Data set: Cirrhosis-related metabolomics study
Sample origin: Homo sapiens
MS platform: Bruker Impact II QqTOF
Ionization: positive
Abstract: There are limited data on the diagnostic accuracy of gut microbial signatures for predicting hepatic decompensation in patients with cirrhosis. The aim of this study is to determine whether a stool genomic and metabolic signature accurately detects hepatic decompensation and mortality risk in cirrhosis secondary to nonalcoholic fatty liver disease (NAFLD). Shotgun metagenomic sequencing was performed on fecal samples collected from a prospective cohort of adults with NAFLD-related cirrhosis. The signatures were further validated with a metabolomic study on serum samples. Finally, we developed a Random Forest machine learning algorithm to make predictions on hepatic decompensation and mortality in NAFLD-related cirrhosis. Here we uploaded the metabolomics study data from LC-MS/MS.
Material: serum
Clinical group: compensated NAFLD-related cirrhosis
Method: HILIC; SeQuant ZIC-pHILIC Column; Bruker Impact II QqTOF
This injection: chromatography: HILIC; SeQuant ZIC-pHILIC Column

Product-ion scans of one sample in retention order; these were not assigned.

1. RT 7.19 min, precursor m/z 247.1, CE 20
m/z | int
:--- | :---
118.1 | 0.17
144.1 | 0.22
146.1 | 0.82
147.1 | 0.11
188.1 | 1.00
189.1 | 0.15

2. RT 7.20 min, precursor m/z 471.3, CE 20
m/z | int
:--- | :---
99.0 | 0.08
155.0 | 0.57
173.0 | 0.07
184.1 | 0.07
239.2 | 0.10
313.3 | 1.00
314.3 | 0.22
391.2 | 0.07
393.2 | 0.94
394.3 | 0.20

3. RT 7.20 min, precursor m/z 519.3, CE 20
m/z | int
:--- | :---
86.1 | 0.04
99.0 | 0.03
104.1 | 1.00
105.1 | 0.03
184.1 | 0.99
185.1 | 0.04
258.1 | 0.04
287.2 | 0.07
339.3 | 0.03
361.3 | 0.06
363.3 | 0.04
459.3 | 0.04
502.3 | 0.04
504.4 | 0.08

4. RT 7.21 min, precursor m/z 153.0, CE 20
m/z | int
:--- | :---
110.0 | 1.00
153.0 | 0.90

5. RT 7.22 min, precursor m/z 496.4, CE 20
m/z | int
:--- | :---
86.1 | 0.04
104.1 | 0.74
105.1 | 0.04
155.0 | 0.03
184.1 | 0.96
185.1 | 0.05
258.1 | 0.02
337.3 | 0.02
478.3 | 0.06
496.3 | 1.00

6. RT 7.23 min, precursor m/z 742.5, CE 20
m/z | int
:--- | :---
496.3 | 1.00
497.4 | 0.26
742.5 | 0.43

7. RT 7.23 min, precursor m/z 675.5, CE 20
m/z | int
:--- | :---
184.1 | 1.00
675.5 | 0.55

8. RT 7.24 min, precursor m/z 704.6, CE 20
m/z | int
:--- | :---
184.1 | 1.00
185.1 | 0.06
496.3 | 0.06
701.6 | 0.03
702.6 | 0.07
704.6 | 0.18

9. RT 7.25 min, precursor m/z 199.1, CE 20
m/z | int
:--- | :---
137.1 | 0.55
157.1 | 0.48
181.1 | 1.00

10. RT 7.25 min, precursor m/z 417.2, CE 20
m/z | int
:--- | :---
155.0 | 1.00

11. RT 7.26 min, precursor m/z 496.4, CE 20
m/z | int
:--- | :---
86.1 | 0.04
104.1 | 0.70
105.1 | 0.03
155.0 | 0.02
184.1 | 0.95
185.1 | 0.05
258.1 | 0.02
478.3 | 0.07
496.3 | 1.00

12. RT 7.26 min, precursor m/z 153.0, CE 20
m/z | int
:--- | :---
110.0 | 1.00
136.0 | 0.33
153.0 | 0.62

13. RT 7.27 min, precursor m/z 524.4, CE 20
m/z | int
:--- | :---
86.1 | 0.03
104.1 | 0.59
105.1 | 0.03
184.1 | 0.65
185.1 | 0.04
258.1 | 0.01
504.4 | 0.01
506.4 | 0.04
507.4 | 0.02
522.4 | 0.24
524.4 | 1.00

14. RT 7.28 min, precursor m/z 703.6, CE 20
m/z | int
:--- | :---
184.1 | 1.00
185.1 | 0.05
496.3 | 0.03
701.6 | 0.11
703.6 | 0.44

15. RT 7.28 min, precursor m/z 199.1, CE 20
m/z | int
:--- | :---
124.1 | 0.43
157.1 | 0.92
181.1 | 1.00

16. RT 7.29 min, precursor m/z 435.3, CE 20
m/z | int
:--- | :---
263.2 | 0.69
337.3 | 1.00

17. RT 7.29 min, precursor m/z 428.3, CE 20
m/z | int
:--- | :---
155.0 | 0.46
313.3 | 1.00
314.3 | 0.16
393.2 | 0.88
394.3 | 0.29

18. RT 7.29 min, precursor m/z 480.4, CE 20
m/z | int
:--- | :---
86.1 | 0.08
104.1 | 1.00
184.1 | 0.23
240.1 | 0.05
480.4 | 0.43

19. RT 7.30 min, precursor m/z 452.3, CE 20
m/z | int
:--- | :---
95.1 | 0.17
99.0 | 0.16
155.0 | 0.67
173.0 | 0.14
263.2 | 0.42
337.3 | 1.00
338.3 | 0.36
339.3 | 0.36
417.2 | 0.62
419.3 | 0.24

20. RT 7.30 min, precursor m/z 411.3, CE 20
m/z | int
:--- | :---
155.0 | 0.81
313.3 | 1.00

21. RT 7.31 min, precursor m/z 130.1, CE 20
m/z | int
:--- | :---
73.1 | 0.44
84.0 | 1.00

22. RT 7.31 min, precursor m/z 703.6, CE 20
m/z | int
:--- | :---
184.1 | 1.00
185.1 | 0.05
701.6 | 0.09
703.6 | 0.40

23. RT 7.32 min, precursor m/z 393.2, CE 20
m/z | int
:--- | :---
155.0 | 1.00

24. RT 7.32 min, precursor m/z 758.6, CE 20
m/z | int
:--- | :---
184.1 | 0.72
758.6 | 1.00

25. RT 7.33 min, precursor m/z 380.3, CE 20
m/z | int
:--- | :---
264.3 | 1.00

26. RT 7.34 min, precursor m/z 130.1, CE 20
m/z | int
:--- | :---
73.1 | 0.18
84.0 | 1.00

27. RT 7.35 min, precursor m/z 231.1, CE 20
m/z | int
:--- | :---
84.0 | 0.80
120.1 | 1.00

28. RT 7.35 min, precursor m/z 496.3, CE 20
m/z | int
:--- | :---
86.1 | 0.03
104.1 | 0.65
105.1 | 0.04
184.1 | 0.88
185.1 | 0.04
258.1 | 0.02
313.3 | 0.02
478.3 | 0.05
496.3 | 1.00

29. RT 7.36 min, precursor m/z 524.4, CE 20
m/z | int
:--- | :---
86.1 | 0.03
104.1 | 0.61
105.1 | 0.03
184.1 | 0.68
185.1 | 0.04
258.1 | 0.02
341.3 | 0.02
506.4 | 0.05
522.4 | 0.24
524.4 | 1.00

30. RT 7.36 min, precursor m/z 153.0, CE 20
m/z | int
:--- | :---
110.0 | 1.00
153.0 | 0.89

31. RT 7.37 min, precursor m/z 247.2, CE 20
m/z | int
:--- | :---
118.1 | 0.21
144.1 | 0.26
146.1 | 0.76
147.1 | 0.12
170.1 | 0.07
188.1 | 1.00
189.1 | 0.09

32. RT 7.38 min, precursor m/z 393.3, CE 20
m/z | int
:--- | :---
155.0 | 1.00

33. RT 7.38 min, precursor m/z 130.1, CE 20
m/z | int
:--- | :---
73.1 | 0.07
84.0 | 1.00
85.1 | 0.05
130.1 | 0.08

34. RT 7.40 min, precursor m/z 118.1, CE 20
m/z | int
:--- | :---
118.1 | 1.00

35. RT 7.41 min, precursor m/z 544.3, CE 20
m/z | int
:--- | :---
104.1 | 0.61
184.1 | 0.72
544.3 | 1.00

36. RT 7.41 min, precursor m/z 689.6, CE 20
m/z | int
:--- | :---
184.1 | 1.00
689.6 | 0.42

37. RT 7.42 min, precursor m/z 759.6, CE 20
m/z | int
:--- | :---
184.1 | 1.00
185.1 | 0.11
759.6 | 0.55

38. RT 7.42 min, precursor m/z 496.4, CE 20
m/z | int
:--- | :---
86.1 | 0.03
104.1 | 0.74
105.1 | 0.04
184.1 | 0.97
185.1 | 0.05
258.1 | 0.02
313.3 | 0.02
478.3 | 0.06
496.3 | 1.00

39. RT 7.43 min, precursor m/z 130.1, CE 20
m/z | int
:--- | :---
84.0 | 1.00
85.1 | 0.05
130.1 | 0.09

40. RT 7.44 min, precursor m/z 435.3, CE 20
m/z | int
:--- | :---
155.0 | 0.82
263.2 | 0.50
337.3 | 1.00
339.3 | 0.46

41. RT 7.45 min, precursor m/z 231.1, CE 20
m/z | int
:--- | :---
84.0 | 1.00

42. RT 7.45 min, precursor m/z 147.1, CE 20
m/z | int
:--- | :---
84.0 | 1.00
130.1 | 0.77

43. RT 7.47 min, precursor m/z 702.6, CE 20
m/z | int
:--- | :---
184.1 | 1.00
185.1 | 0.05
702.6 | 0.04

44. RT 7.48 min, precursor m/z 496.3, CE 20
m/z | int
:--- | :---
86.1 | 0.04
104.1 | 0.71
105.1 | 0.05
184.1 | 0.98
185.1 | 0.05
258.1 | 0.02
478.3 | 0.06
496.3 | 1.00

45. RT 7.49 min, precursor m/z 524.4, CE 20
m/z | int
:--- | :---
86.1 | 0.03
104.1 | 0.62
105.1 | 0.03
184.1 | 0.74
185.1 | 0.05
506.4 | 0.06
507.4 | 0.02
522.4 | 0.26
524.4 | 1.00

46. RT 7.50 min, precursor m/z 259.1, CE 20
m/z | int
:--- | :---
84.0 | 0.39
130.1 | 1.00
131.1 | 0.06

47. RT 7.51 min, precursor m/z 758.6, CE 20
m/z | int
:--- | :---
184.1 | 0.86
758.6 | 1.00

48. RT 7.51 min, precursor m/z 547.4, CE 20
m/z | int
:--- | :---
104.1 | 1.00
105.1 | 0.29
184.1 | 0.82
487.3 | 0.39
544.3 | 0.42
545.4 | 0.30
547.4 | 0.43

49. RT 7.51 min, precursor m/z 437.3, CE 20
m/z | int
:--- | :---
99.0 | 0.52
155.0 | 1.00
337.3 | 0.95

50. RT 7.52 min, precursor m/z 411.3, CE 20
m/z | int
:--- | :---
155.0 | 0.67
313.3 | 1.00

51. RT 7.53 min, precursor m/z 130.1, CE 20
m/z | int
:--- | :---
84.0 | 1.00
85.1 | 0.05
130.1 | 0.10

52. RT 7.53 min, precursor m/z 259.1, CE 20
m/z | int
:--- | :---
84.0 | 0.40
130.1 | 1.00
131.1 | 0.06

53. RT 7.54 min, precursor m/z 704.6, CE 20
m/z | int
:--- | :---
184.1 | 1.00
185.1 | 0.07
496.3 | 0.04
701.6 | 0.03
702.6 | 0.04
704.6 | 0.19

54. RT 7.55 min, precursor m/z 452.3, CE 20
m/z | int
:--- | :---
81.1 | 0.11
95.1 | 0.12
99.0 | 0.17
109.1 | 0.08
121.1 | 0.09
155.0 | 0.69
173.0 | 0.14
245.2 | 0.12
263.2 | 0.44
264.2 | 0.09
265.3 | 0.10
337.3 | 1.00
338.3 | 0.22
339.3 | 0.33
340.3 | 0.08
341.3 | 0.07
417.2 | 0.62
418.3 | 0.13
419.3 | 0.26

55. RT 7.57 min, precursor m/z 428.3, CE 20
m/z | int
:--- | :---
71.1 | 0.08
99.0 | 0.13
155.0 | 0.54
173.0 | 0.09
239.2 | 0.11
313.3 | 1.00
314.3 | 0.24
393.2 | 0.89
394.3 | 0.19

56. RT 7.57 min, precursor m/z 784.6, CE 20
m/z | int
:--- | :---
184.1 | 1.00
782.6 | 0.57
784.6 | 0.52

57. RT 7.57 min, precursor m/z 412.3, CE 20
m/z | int
:--- | :---
155.0 | 0.96
313.3 | 1.00

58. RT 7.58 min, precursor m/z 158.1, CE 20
m/z | int
:--- | :---
158.1 | 1.00

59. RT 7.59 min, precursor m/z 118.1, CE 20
m/z | int
:--- | :---
118.1 | 1.00

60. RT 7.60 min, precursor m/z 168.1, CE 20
m/z | int
:--- | :---
84.0 | 1.00

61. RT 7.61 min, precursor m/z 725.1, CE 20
m/z | int
:--- | :---
496.3 | 1.00
705.9 | 0.91

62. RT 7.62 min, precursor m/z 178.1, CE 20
m/z | int
:--- | :---
178.1 | 1.00

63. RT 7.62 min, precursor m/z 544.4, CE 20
m/z | int
:--- | :---
104.1 | 0.62
184.1 | 0.48
544.3 | 1.00
